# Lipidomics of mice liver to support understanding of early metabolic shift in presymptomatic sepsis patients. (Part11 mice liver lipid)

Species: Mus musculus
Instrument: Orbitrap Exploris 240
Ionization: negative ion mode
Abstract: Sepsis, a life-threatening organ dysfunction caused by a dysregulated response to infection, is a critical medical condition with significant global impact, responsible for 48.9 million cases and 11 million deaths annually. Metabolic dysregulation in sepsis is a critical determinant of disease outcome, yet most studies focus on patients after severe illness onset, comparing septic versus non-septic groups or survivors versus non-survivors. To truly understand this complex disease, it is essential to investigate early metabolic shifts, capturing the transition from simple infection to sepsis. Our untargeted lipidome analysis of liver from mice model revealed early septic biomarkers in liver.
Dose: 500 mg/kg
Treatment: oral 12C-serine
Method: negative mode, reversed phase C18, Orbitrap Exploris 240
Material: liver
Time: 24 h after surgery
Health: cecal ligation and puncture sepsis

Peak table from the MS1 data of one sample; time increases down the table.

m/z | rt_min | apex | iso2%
852.182 | 1.03 | 1.3e5 | -
622.245 | 1.03 | 1.3e5 | -
790.210 | 1.03 | 1.2e5 | -
203.074 | 1.03 | 9.9e4 | -
638.259 | 1.03 | 9.9e4 | -
848.245 | 1.03 | 9.3e4 | -
582.237 | 1.03 | 9.0e4 | -
295.228 | 1.03 | 8.8e4 | -
738.192 | 1.03 | 7.5e4 | -
248.849 | 1.03 | 6.5e4 | -
656.318 | 1.04 | 3.7e5 | -
786.275 | 1.04 | 1.6e5 | -
306.937 | 1.04 | 1.5e5 | -
578.302 | 1.04 | 1.4e5 | -
274.960 | 1.04 | 9.3e4 | -
543.224 | 1.04 | 8.9e4 | -
528.310 | 1.04 | 8.4e4 | -
246.965 | 1.04 | 7.7e4 | -
389.076 | 1.05 | 1.8e5 | -
211.949 | 1.05 | 1.2e5 | -
435.082 | 1.05 | 1.0e5 | -
300.013 | 1.05 | 6.9e4 | -
554.302 | 1.06 | 2.9e5 | 38
616.292 | 1.06 | 2.5e5 | -
203.087 | 1.06 | 2.4e5 | -
582.002 | 1.06 | 2.2e5 | -
678.311 | 1.06 | 1.7e5 | -
1043.612 | 1.06 | 1.3e5 | -
571.288 | 1.06 | 1.3e5 | -
700.245 | 1.06 | 1.2e5 | -
201.071 | 1.06 | 1.2e5 | -
581.321 | 1.06 | 1.0e5 | -
519.078 | 1.06 | 9.2e4 | -
258.952 | 1.06 | 9.1e4 | -
225.002 | 1.06 | 8.9e4 | -
810.260 | 1.06 | 8.5e4 | -
954.203 | 1.06 | 6.9e4 | -
258.959 | 1.06 | 6.8e4 | -
614.346 | 1.07 | 3.3e5 | -
504.309 | 1.07 | 3.2e5 | -
